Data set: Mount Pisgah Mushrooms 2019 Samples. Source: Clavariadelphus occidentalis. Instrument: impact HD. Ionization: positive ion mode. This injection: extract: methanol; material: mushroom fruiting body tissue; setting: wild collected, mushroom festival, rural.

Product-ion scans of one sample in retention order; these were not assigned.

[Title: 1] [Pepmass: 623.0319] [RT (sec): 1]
m/z,rel_int
623.0320,1000
540.0044,843
477.9853,300
558.0159,258
475.9897,194
393.9637,170
455.9826,159
415.9665,118
413.9715,113
331.9442,93

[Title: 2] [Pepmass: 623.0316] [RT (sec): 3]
m/z,rel_int
623.0318,1000
540.0040,825
477.9854,313
558.0157,271
393.9640,154
475.9906,153
455.9836,123
415.9675,114
413.9718,107
331.9445,96

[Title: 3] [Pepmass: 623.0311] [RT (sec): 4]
m/z,rel_int
623.0312,1000
540.0036,766
477.9850,322
558.0154,250
475.9906,158
455.9816,147
393.9637,142
413.9723,100
415.9678,92
541.0088,80

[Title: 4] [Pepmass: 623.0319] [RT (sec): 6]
m/z,rel_int
623.0309,1000
540.0037,770
558.0150,288
477.9865,282
393.9644,168
475.9896,163
455.9825,132
413.9710,107
415.9667,92
331.9414,87

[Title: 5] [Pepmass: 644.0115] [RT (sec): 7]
m/z,rel_int
644.0121,1000
602.0158,112
603.0392,58
622.0388,55

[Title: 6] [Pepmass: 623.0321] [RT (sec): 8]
m/z,rel_int
623.0314,1000
540.0043,807
477.9854,290
558.0146,277
393.9645,187
475.9897,186
455.9834,151
415.9677,122
541.0073,120
413.9711,118

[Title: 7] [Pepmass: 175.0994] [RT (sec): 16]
m/z,rel_int
70.0349,1000
130.0744,286
175.0987,183
116.0435,153
118.0622,68
158.0672,66
116.9654,59
72.0495,59
98.9505,46

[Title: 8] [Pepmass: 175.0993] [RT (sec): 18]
m/z,rel_int
70.0348,1000
130.0739,210
116.0459,161
114.0302,91
68.0186,63
71.0373,57
71.0168,52
84.0534,48
175.0992,44
72.0500,43

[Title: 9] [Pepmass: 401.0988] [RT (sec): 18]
m/z,rel_int
219.0100,1000
221.0243,717
219.0676,258
222.0042,174
220.0143,86
222.9731,72
202.0412,69
205.0499,64
239.0286,56
217.0480,53

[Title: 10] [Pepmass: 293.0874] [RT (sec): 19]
m/z,rel_int
202.0423,1000
171.0220,203
156.0154,188
193.0370,183
129.0073,128
162.0154,110
175.0990,109
239.0295,108
201.0347,98
291.1173,92

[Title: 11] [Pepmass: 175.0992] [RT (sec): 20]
m/z,rel_int
70.0346,1000
114.0303,229
130.0727,204
128.0832,103
110.9494,97
116.0454,65
71.0376,61
68.9664,52
84.0511,52
71.0178,46

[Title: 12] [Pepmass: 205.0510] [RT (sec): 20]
m/z,rel_int
85.0004,1000
205.0507,249
144.0806,194
84.0151,152
70.0332,136
138.0343,106
110.9480,97
144.0461,90
84.0517,84
100.9947,83
